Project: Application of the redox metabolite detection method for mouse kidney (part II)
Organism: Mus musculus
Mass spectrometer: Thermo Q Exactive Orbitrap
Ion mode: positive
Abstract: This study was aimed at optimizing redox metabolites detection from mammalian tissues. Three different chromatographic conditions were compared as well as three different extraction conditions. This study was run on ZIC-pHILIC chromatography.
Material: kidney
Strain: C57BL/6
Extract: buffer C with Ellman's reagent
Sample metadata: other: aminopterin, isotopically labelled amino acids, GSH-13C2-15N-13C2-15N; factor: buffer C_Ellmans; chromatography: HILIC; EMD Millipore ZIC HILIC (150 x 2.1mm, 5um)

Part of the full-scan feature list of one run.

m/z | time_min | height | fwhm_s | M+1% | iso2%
860.542 | 1.74 | 4.9e5 | 7 | 65 | -
834.528 | 1.74 | 4.7e5 | 6 | 64 | -
361.273 | 1.74 | 3.0e5 | 6 | - | -
859.532 | 1.74 | 2.8e5 | 6 | - | -
387.290 | 1.74 | 2.7e5 | 6 | - | -
771.515 | 1.74 | 2.3e5 | 6 | - | -
858.528 | 1.74 | 2.2e5 | 6 | - | -
698.557 | 1.74 | 2.0e5 | 7 | - | -
551.504 | 1.74 | 1.8e5 | 6 | - | -
601.520 | 1.74 | 1.6e5 | 4 | - | -
599.503 | 1.76 | 5.9e5 | 7 | - | -
876.560 | 1.76 | 5.8e5 | 6 | 34 | 103
930.424 | 1.76 | 5.7e5 | 7 | - | -
902.394 | 1.76 | 5.3e5 | 7 | 76 | -
743.541 | 1.76 | 5.2e5 | 19 | - | -
651.534 | 1.76 | 3.9e5 | 10 | - | -
623.503 | 1.76 | 3.9e5 | 7 | - | -
902.575 | 1.76 | 3.9e5 | 4 | - | -
625.519 | 1.76 | 3.6e5 | 6 | - | -
900.559 | 1.76 | 3.5e5 | 9 | - | -
901.562 | 1.76 | 3.3e5 | 4 | - | -
610.540 | 1.76 | 3.1e5 | 12 | - | -
518.493 | 1.76 | 2.6e5 | 9 | - | -
760.515 | 1.76 | 2.2e5 | 7 | - | -
789.552 | 1.76 | 1.8e5 | 6 | - | -
86.060 | 1.76 | 9.2e4 | 6 | - | -
762.508 | 1.79 | 6.6e5 | 13 | 50 | -
885.368 | 1.79 | 6.6e5 | 7 | 68 | -
752.558 | 1.79 | 4.7e5 | 23 | 42 | -
538.519 | 1.79 | 3.4e5 | 17 | - | -
608.524 | 1.79 | 2.5e5 | 6 | - | -
85.170 | 1.79 | 1.8e5 | 12 | - | -
84.946 | 1.79 | 1.5e5 | 9 | - | -
87.837 | 1.79 | 1.4e5 | 6 | - | -
804.590 | 1.81 | 3.9e5 | 16 | - | -
852.553 | 1.81 | 2.6e5 | 16 | - | -
92.285 | 1.81 | 2.2e5 | 14 | - | -
85.393 | 1.81 | 1.6e5 | 16 | - | -
716.522 | 1.83 | 6.0e5 | 20 | - | -
433.284 | 1.83 | 3.1e5 | 12 | - | -
